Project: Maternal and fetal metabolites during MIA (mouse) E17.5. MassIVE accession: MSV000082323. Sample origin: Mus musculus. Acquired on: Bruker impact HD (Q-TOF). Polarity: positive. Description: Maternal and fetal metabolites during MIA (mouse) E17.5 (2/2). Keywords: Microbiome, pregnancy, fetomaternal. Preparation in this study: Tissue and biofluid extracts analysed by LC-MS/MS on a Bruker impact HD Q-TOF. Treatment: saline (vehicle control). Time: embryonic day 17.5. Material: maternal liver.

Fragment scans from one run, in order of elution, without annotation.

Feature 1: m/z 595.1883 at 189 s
241.0703;100
271.0829;61
223.0588;28
167.0328;22
253.0733;19
242.0722;12
97.0296;12
195.0697;12
235.0642;11
415.1115;11
237.0508;9
575.2242;9
127.0417;8
243.0883;7
147.0308;7
263.0474;7
408.1683;7
193.0510;6
196.0692;6
592.1597;6
267.0963;6
245.0579;6

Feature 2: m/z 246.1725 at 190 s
246.1725;100
85.0284;40
187.0962;27
189.0554;9
231.0854;8
230.2708;8
177.0531;7
202.0366;7
241.0892;7
203.0891;6
147.0337;6
206.1074;6
165.0540;6
81.0662;5
136.0625;4
171.0446;4
188.0993;4
200.0389;4
202.1051;4
122.0587;4
131.0504;4
121.0614;4

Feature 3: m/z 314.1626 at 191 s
314.1628;100
200.0902;19
149.0628;15
192.0649;11
151.0983;10
240.0912;9
219.1667;8
184.0995;7
206.0808;7
241.0431;7
176.0526;7
299.0952;7
186.1487;7
304.0918;7
133.0506;6
264.1196;6
149.0343;6
274.1303;6
126.0495;6
136.0396;6
187.1143;6
305.1633;6

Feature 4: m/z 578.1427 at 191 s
578.1461;100
136.0641;83
428.0386;47
569.1473;44
348.0704;42
127.0378;38
560.1348;33
503.1677;31
177.0337;29
569.6409;26
437.1576;26
206.0831;25
575.1984;24
505.1677;23
142.0887;23
344.1162;22
397.1168;22
182.1203;21
230.1198;19
243.0457;19
165.0203;17
536.1142;17

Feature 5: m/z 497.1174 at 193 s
136.0606;100
428.0449;100
497.1111;82
348.0680;65
261.1301;60
495.2452;40
437.1530;40
428.0013;31
177.0336;30
85.0275;30
494.1983;29
490.2573;27
495.1905;27
320.6606;23
335.1628;21
98.0324;20
75.9122;20
130.0478;19
259.1251;19
365.1461;19
477.4479;19
328.1318;19

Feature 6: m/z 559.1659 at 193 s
127.0387;100
397.1092;59
271.0791;27
557.1921;23
556.2184;19
274.0934;16
259.0815;13
398.1143;12
145.0482;11
472.1794;10
162.0245;9
379.1003;9
130.0519;8
551.8138;8
253.0733;8
203.0736;8
203.1102;8
291.0895;7
556.6852;7
128.0425;7
235.1010;7
543.2048;7

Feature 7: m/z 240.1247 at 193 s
240.1239;100
108.0447;13
127.0405;7
219.0534;6
167.0163;5
230.1228;5
174.0364;5
209.0477;4
183.0666;3
206.0829;3
126.0540;3
194.0155;3
170.0953;3

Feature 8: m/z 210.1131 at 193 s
210.1156;100
136.0767;12
136.0441;11
189.0301;11
170.0965;10
147.0427;9
108.0479;8
149.0618;8
185.0537;8
175.0828;7
193.0770;7
137.0836;7
180.1082;7
174.9926;6
151.0769;5
142.0522;5

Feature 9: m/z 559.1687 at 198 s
127.0387;100
271.0817;42
397.1136;35
379.1021;20
556.2392;13
85.0270;12
128.0425;11
557.1620;11
241.0759;10
240.1206;9
253.0707;9
542.2109;9
361.0934;9
235.0641;9
398.1157;8
396.1206;8
556.7559;8
557.2560;7
542.1785;7
126.0546;7
557.6499;7
557.2895;7

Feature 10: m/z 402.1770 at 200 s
240.1242;100
402.1717;26
241.1293;10
384.1547;7
126.0535;5
395.2083;5
145.0617;4
352.1672;4
202.1088;4
400.1678;4
221.1331;3
167.1045;3
382.1682;3
361.1593;3
184.0686;3

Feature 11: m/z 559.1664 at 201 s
127.0395;100
397.1151;67
271.0823;33
398.1226;20
138.0494;13
559.1708;11
543.2156;10
253.0746;10
145.0497;9
557.1837;9
235.0589;9
547.7585;8
272.0900;8
556.2401;8
556.1334;8
292.1237;8
146.0563;7
289.0890;7
378.1331;7
128.0431;7
240.1262;7
182.0806;6

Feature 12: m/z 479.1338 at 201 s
136.0608;100
479.1336;87
178.0488;43
196.0598;42
464.2302;24
470.5706;22
146.0634;21
314.1321;21
344.0784;20
477.2121;20
261.0992;17
446.2415;17
152.0841;16
208.0969;16
199.1065;16
476.2199;16
458.2236;16
103.9108;15
162.0212;15
179.0498;15
213.1266;15
458.8914;15

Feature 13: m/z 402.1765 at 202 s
240.1246;100
221.1257;11
402.1761;9
400.1557;7
126.0548;6
241.1253;6
127.0397;5
145.0544;5
168.0630;4
224.0950;4
239.0882;4
399.6682;4
86.0955;4
222.1306;4
253.1143;4
265.1145;4
240.0670;3
89.0615;3
236.0925;3
238.1102;3
271.1720;3
396.6618;3

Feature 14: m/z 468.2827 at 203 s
468.2808;100
369.2134;54
169.1345;38
272.1615;27
197.1289;24
465.1903;19
126.0527;17
466.1985;16
386.1788;13
198.1322;12
466.1716;12
466.2473;12
184.0790;11
305.1154;10
370.2110;10
307.0770;9
450.1100;9
421.2050;9
459.2414;9
393.0713;8
145.0521;8
417.1964;8

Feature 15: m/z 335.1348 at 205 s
127.0387;100
173.0803;45
276.1378;45
333.1295;33
128.0400;19
172.0730;17
174.0767;15
102.0604;14
291.1328;14
188.0715;14
275.1023;14
162.0574;13
306.1341;13
222.0981;13
292.0233;13
333.0767;13
259.1490;12
277.1342;12
320.1155;12
265.0031;12
145.0439;12
242.0798;12

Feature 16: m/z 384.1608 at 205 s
324.1326;100
367.1538;92
382.1326;92
364.1392;78
134.0617;75
280.1454;70
366.1493;70
102.0914;66
317.1494;66
382.1671;66
146.9905;61
364.1651;60
341.0898;57
368.1309;57
257.0335;54
259.1381;54
382.2014;51
198.1304;48
207.0794;48
381.6811;46
127.0368;45
205.0995;45

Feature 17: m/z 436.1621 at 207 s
274.1083;100
275.1147;17
434.1887;10
434.1427;9
434.1149;7
104.0550;6
420.1960;5
210.1030;4
409.1673;4
209.1155;4
433.7438;4
138.0900;4
238.1063;3
308.0967;3
173.0725;3
178.0888;3
334.1073;3
402.7863;3
126.0555;3
415.1709;3
429.4419;3
397.1378;3

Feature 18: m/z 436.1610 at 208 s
274.1098;100
436.1646;57
434.1615;14
130.0478;13
136.0627;13
270.1055;13
257.1534;12
274.0726;12
401.4487;12
416.7492;12
388.1530;12
421.0882;11
145.0479;11
275.1078;11
222.0800;11
86.0936;10
184.0854;10
179.0700;10
100.0400;9
106.0510;9
256.1254;9
346.1971;9

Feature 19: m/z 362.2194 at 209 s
360.2009;100
362.2232;50
139.0761;31
155.1019;19
360.1327;19
339.3083;19
163.0785;18
348.8137;18
156.0682;17
255.1078;17
160.8340;16
85.0296;16
203.1103;15
216.1221;15
197.0991;15
349.2180;15
282.8211;14
314.7693;14
353.0754;14
356.1848;14
136.0585;13
188.0365;13

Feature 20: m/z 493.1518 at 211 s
177.0319;100
136.0617;97
358.1033;93
198.0702;71
210.0624;66
490.1850;61
363.1199;60
322.0720;52
491.2495;42
180.0527;39
491.1814;38
366.1791;35
486.2658;35
288.0977;35
465.6915;33
164.0745;32
152.0518;32
242.0815;31
295.0812;30
482.4982;30
246.1414;29
490.6667;29

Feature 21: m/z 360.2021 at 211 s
360.2022;100
290.1172;23
358.1282;18
157.0886;17
139.0780;16
318.1410;16
86.0967;15
239.0916;15
148.0687;14
234.0730;14
253.1143;14
264.1273;13
305.1382;13
340.0462;13
147.0561;12
316.1051;12
326.2000;12
299.1095;12
326.1519;11
202.0987;11
344.1157;11
330.1629;11

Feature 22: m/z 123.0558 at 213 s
123.0544;100
94.0656;5

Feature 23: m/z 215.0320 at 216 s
215.0303;100
197.0646;9
156.1001;7
181.1354;6
134.0562;5
199.1057;5
168.0378;5
189.0671;5
118.0668;4
209.0151;4
126.9915;4
93.0583;4
168.1363;4
176.9405;4
197.1279;4
169.1411;3
211.0061;2

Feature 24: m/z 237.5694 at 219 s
226.0649;100
163.0863;98
219.0807;81
193.1371;48
134.0598;44
192.0633;40
209.0968;38
225.0365;35
136.0728;33
207.0296;32
234.0589;31
135.0679;29
217.2211;29
177.0415;25
217.0531;24
172.0723;23
226.2359;23
236.0196;23
213.0405;22
145.0457;21
164.0946;21
189.0356;20

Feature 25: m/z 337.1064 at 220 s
337.1064;100
335.1642;34
137.0460;21
320.1234;20
153.0243;18
254.0957;17
263.0862;15
195.1656;15
246.0825;15
321.1313;15
334.0487;15
274.1158;14
144.0642;14
237.1305;13
299.1442;13
168.1001;12
269.0109;12
129.0322;12
327.1175;12
152.0640;12
184.0509;12
264.1380;12

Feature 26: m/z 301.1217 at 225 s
283.1095;100
301.1194;47
299.1422;32
280.0925;22
226.0439;21
239.0906;19
211.0868;16
231.1044;16
175.0417;16
182.0843;15
97.0285;14
257.1091;14
211.1412;12
267.1597;12
126.0585;12
220.1324;11
269.0055;11
153.0701;10
191.0221;10
141.0986;10
265.0471;10
180.0839;10

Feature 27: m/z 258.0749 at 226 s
258.0726;100
234.0794;14
231.0667;11
166.9680;11
243.0776;11
180.1128;10
149.0096;10
256.0624;9
148.1136;8
199.0990;8
179.0318;8
200.0968;8
241.0337;8
83.0842;7
174.9970;7
165.0666;7
206.9823;7
155.0708;7
181.0603;7
219.0191;6
226.0868;6
192.9861;6

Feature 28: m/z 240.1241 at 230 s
240.1266;100
126.0563;14
183.0324;9
191.1091;8
97.1016;8
221.0442;8
168.0694;7
193.0333;7
123.0485;6
137.0436;6
185.1228;5
196.0992;5
218.9830;4
232.1256;3

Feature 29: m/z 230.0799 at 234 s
230.0819;100
175.0418;35
142.0690;14
187.0405;14
171.0266;12
159.0470;11
205.9926;11
213.1175;11
156.9920;10
84.9605;10
131.0479;10
114.0549;9
196.1113;9
199.0818;8
225.0349;8
136.9927;8
140.0571;7
167.0512;7
79.0499;7
206.0670;7
173.1089;7
189.0573;6

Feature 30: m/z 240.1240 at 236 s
240.1217;100
126.0567;21
125.0953;9
238.1171;8
195.1005;7
175.0807;7
230.0786;7
188.9215;6
164.0364;6
179.1156;6
221.1510;6
138.0547;6
178.9043;6
196.0300;5
221.0562;4
184.0264;4

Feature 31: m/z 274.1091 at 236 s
274.1095;100
131.0515;13
126.0567;12
227.0519;9
103.0530;4
128.1029;4
145.0501;4
188.0717;4
149.0628;4
171.0827;4
269.8484;4
107.0454;3
105.0458;3
165.0690;3
227.1140;3
123.0653;3
203.0839;3
197.1089;3
244.1025;3
168.0183;3
202.0043;3
235.0274;3

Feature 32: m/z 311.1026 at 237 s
311.1025;100
263.1054;33
292.0925;26
249.1051;20
248.0992;13
309.1250;13
251.0890;12
247.0847;11
219.0892;10
172.1029;10
265.1015;10
185.9643;9
206.0793;9
275.0822;9
186.0809;8
222.1125;8
146.0722;8
131.0008;8
147.0626;8
162.0731;8
292.2137;8
267.1094;8

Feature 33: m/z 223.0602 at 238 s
223.0588;100
205.0497;79
177.1350;56
85.0338;28
206.0756;28
195.0267;23
189.0079;22
119.0475;20
155.0405;20
198.9697;19
211.1289;19
194.0796;18
121.0260;17
177.0797;17
200.0187;17
122.0597;17
198.2215;17
199.0178;17
83.0844;15
95.0478;15
136.1063;15
188.0756;15

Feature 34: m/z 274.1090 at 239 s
274.1103;100
223.1366;19
126.0543;17
164.1135;17
254.0786;16
219.0426;15
231.0506;14
149.0573;14
176.0662;12
202.0958;11
131.0516;11
163.0300;11
191.0949;11
244.0963;11
199.1347;10
169.0577;9
236.0289;9
76.0215;8
239.0449;8
177.0637;8
174.0967;7
258.1418;7

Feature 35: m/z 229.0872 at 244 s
229.0881;100
187.0372;21
211.0877;15
208.0767;14
208.0135;14
200.1120;12
82.0657;12
186.0877;12
205.9417;12
142.0216;11
149.0559;11
152.0691;10
173.0510;9
201.0543;9
204.0334;8
210.0622;8
168.0666;7

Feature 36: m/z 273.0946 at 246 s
273.0936;100
219.0952;19
188.0842;16
229.0811;16
236.0710;13
194.1224;12
199.0594;12
201.0861;12
243.0958;12
86.0979;12
214.1076;12
260.1093;12
128.0460;11
249.1156;11
126.0521;11
271.1041;10
165.1255;10
200.1294;10
227.0525;10
186.0010;9
129.0516;9
179.1111;8

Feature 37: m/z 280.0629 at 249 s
280.0601;100
262.0498;51
262.0174;10
122.0590;10
256.0445;10
135.1183;9
168.0647;9
148.0812;9
179.0196;9
263.1829;9
234.0083;9
264.1185;9
201.1247;8
223.0698;8
121.0149;8
244.1014;8
201.0174;7
205.0380;7
238.0949;7
261.0258;7
263.0524;7
147.0909;7

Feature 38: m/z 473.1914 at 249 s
248.0892;100
471.2307;26
208.0984;16
229.1671;13
251.0804;13
249.0934;13
120.0812;12
460.8468;12
194.0954;12
330.2776;12
184.0734;12
355.1964;11
399.0917;11
413.4662;11
192.0397;11
252.0646;10
347.1366;10
431.5035;10
409.1804;10
411.1314;10
257.1098;9
280.1170;9

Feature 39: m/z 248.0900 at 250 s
248.0928;100
205.0988;20
205.0202;11
243.0949;10
214.1351;10
134.0582;9
117.0941;8
97.0626;7
189.0607;7
208.1005;6
209.0603;6
202.1078;5
201.0954;5
246.0941;5
246.1229;5
187.1388;5
175.0742;4

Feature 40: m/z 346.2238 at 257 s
344.2056;100
346.2274;46
327.1092;31
344.1241;24
251.0798;22
239.1223;21
162.0227;20
95.0878;19
338.1398;19
183.1270;17
85.0289;17
284.1621;16
285.1287;16
310.7521;15
147.0815;15
234.1164;15
238.0166;15
135.0493;14
303.1307;14
164.0898;14
229.1374;14
253.9643;14

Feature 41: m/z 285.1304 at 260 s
285.1320;100
220.1087;15
232.0453;12
238.1463;12
163.0801;11
149.0973;11
167.0595;10
242.0974;10
267.1123;10
272.9961;10
202.0378;10
266.1291;10
283.2569;10
234.0622;10
194.1231;9
267.0630;9
124.0548;9
167.0242;8
174.9908;8
262.9991;8
168.0689;8
113.1330;7

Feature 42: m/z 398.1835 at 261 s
398.1866;100
318.1613;20
353.6763;14
341.1577;12
389.6736;11
390.1399;11
197.0932;9
354.1733;9
216.1041;8
215.1060;8
374.0533;7
390.1740;7
318.6608;7
277.1486;7
304.1023;7
213.0614;6
187.0708;6
222.1130;6
379.1393;6
200.0454;5
206.0987;5
308.0301;5

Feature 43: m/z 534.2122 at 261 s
534.2135;100
162.0228;32
177.0323;29
531.2471;27
86.0926;25
243.0958;25
251.1486;25
479.2943;25
497.2816;22
185.0385;22
532.2139;22
284.1475;21
478.2637;21
417.6707;20
531.1638;20
530.2386;20
179.0478;19
129.1044;19
323.1239;19
326.1378;18
302.1434;17
405.1626;16

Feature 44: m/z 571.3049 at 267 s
571.3043;100
526.5050;20
554.3112;17
553.3112;14
526.9993;13
410.2692;12
568.1597;11
562.6994;11
372.1586;11
442.1490;11
460.1870;10
569.2949;10
199.0770;10
512.7606;10
568.3309;10
394.1490;9
483.0932;9
184.0753;9
219.0737;9
559.2299;8
208.0639;8
518.1722;8

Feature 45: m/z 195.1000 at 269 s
195.1009;100
135.0431;28
172.0797;10
134.9459;9
192.1052;8
134.0372;6
148.0784;5
186.0488;4

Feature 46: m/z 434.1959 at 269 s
434.1928;100
159.0850;80
305.1475;53
179.0497;48
287.1435;21
245.0592;19
178.9872;17
288.1477;17
291.0663;17
306.1558;17
432.2002;17
390.1512;16
181.0477;15
374.2029;15
202.1243;14
388.1099;14
415.1466;14
115.0256;13
397.1086;13
411.4569;13
231.0633;13
311.1378;13

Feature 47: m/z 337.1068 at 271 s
337.1061;100
283.1172;15
183.2138;13
326.6843;13
227.2068;13
187.0594;12
277.1143;12
291.1365;12
321.1620;12
334.7069;11
173.0826;11
311.0428;11
278.1489;11
220.0835;10
135.0037;10
136.0736;10
205.1544;10
259.0402;10
304.0848;10
308.1789;10
168.0817;9
134.0582;9

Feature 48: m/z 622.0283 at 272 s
622.0285;100
208.0620;8
540.0061;6
606.2392;6
540.2080;4
329.9529;4
393.9691;4
475.9872;3
289.9457;3
331.9548;3
192.0706;3
455.9889;3
245.9379;3
238.0794;2
166.0869;2
245.0547;2
477.9976;2
309.9499;2
289.0566;2
257.0825;2
398.9599;2
411.9774;2

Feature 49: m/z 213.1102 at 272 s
213.1120;100
166.0562;11
128.0620;10
193.0683;9
140.0673;9
195.1142;9
195.0942;8
149.1305;8
143.0176;7
171.0082;7
195.1305;6
118.0714;6

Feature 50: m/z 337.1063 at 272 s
337.1061;100
202.1237;16
176.0536;15
210.0107;14
191.9996;14
335.1093;14
151.0087;13
229.0784;13
282.0653;12
218.0747;12
331.2211;11
167.1058;11
263.0074;11
257.0638;11
123.0557;10
235.0852;10
261.0006;10
175.0936;9
181.0523;9
249.1044;9
289.0581;9
197.1163;9

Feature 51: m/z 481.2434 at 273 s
305.2111;100
481.2423;41
306.2141;28
287.2018;20
269.1866;12
215.1461;12
141.0202;7
127.0387;7
145.1095;6
288.2072;6
159.1255;5
216.1490;5
213.8553;5
130.0575;5
464.7011;5
404.7968;4
117.0732;4
227.0904;4
274.7421;4
97.0290;4
195.1181;4
200.0370;4

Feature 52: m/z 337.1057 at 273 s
337.1069;100
335.1893;13
277.1895;13
335.0905;13
220.9697;10
181.0635;9
290.0957;9
164.0626;9
238.0858;9
318.1781;9
160.0429;9
191.0638;9
242.1086;9
248.0600;9
247.0680;8
320.1829;8
195.0600;8
246.1430;8
151.1187;7
184.0467;7
291.1346;7
211.0863;7

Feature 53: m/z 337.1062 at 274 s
337.1057;100
125.0604;15
146.0437;13
300.0889;12
321.0827;11
324.2875;11
120.0806;10
235.0995;10
318.1441;10
91.0571;10
196.8970;10
204.9905;10
224.1176;10
255.1242;10
151.0099;9
200.9772;9
273.1159;9
131.0014;9
317.1504;9
335.2339;9
158.0764;9
192.0306;9

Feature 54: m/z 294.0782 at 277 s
246.1160;100
108.8440;77
292.1136;77
250.1389;64
246.0930;61
144.0612;55
275.1309;54
149.0132;51
260.1454;51
247.0911;49
247.1095;49
257.0368;46
276.1725;46
203.1005;42
110.0600;41
120.9119;39
221.0837;39
259.1221;39
192.0596;36
290.0850;36
232.0995;35
206.0896;33

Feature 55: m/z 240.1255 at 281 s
222.1115;100
148.1134;39
204.0972;24
194.1219;21
176.1073;19
223.1176;11
129.0318;9
224.1169;7
118.0644;7
238.0343;7
109.0661;7
166.0486;7
153.0036;6
143.0795;6
160.1097;6
211.0526;6
227.0300;6
155.0724;5
214.1140;5
228.0849;5
147.0816;5
149.1186;5

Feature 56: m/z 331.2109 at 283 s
331.2095;100
329.1928;27
149.0592;19
329.1194;9
231.0732;9
297.0997;8
256.1065;7
283.0875;7
150.0602;6
186.9868;6
213.0583;6
144.0889;5
265.0923;5
84.0415;5
155.0518;5
206.0869;5
230.0695;5
232.0847;5
151.0106;5
159.0843;5
194.0201;5
203.0990;5

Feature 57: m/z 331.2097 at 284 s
331.2083;100
329.1206;24
184.0836;15
159.0944;14
329.1969;12
311.1376;12
149.0593;9
285.0406;9
299.0936;8
185.0898;8
245.0797;8
214.0921;7
284.1223;7
205.0756;7
219.0569;7
105.0374;6
179.0081;6
287.1386;6
236.9944;6
218.0722;6
256.1023;6
258.0872;6

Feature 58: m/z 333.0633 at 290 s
333.0628;100
149.0603;10
210.0939;8
331.2101;7
138.1492;7
315.0418;6
244.0903;5
287.1476;5
189.0458;5
278.0322;5
203.0749;4
149.0959;4
184.0756;4
206.1211;4
257.1252;4
314.1623;4
279.1248;4
157.0671;4
142.1633;3
163.0681;3
194.1152;3
236.8775;3

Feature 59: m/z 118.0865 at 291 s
118.0862;100
86.9426;9

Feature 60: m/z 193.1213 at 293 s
193.1201;100
81.0744;6
191.0316;6
148.1122;6
183.0878;5
99.0033;5
170.9810;4
165.9852;4
99.0791;4
167.0329;4
171.1160;4
184.9808;4
133.0262;4
164.9821;3

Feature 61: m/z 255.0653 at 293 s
255.0665;100
199.0781;14
222.1124;11
175.0559;11
208.7831;10
239.1439;10
121.0350;9
157.0456;9
81.0682;8
145.0631;8
238.0625;7
200.0785;7
230.1218;7
244.0571;7
237.0584;7
225.0786;7
201.0997;6
226.0817;6
253.1794;6
147.0066;6
152.0619;6
253.1489;6

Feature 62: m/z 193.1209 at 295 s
193.1196;100
133.0660;14
107.0494;10
122.0635;6
175.1448;5
164.9877;4
177.8698;4

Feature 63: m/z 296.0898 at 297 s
296.0926;100
278.0817;49
245.0374;11
257.2420;10
88.0404;9
127.0378;9
279.1312;9
173.0869;9
238.0783;9
258.0681;9
265.0400;9
221.0877;8
257.0878;8
250.0472;8
293.6812;8
176.0857;8
211.0906;8
122.0572;7
195.1208;7
276.0798;7
294.1653;7
149.0316;7
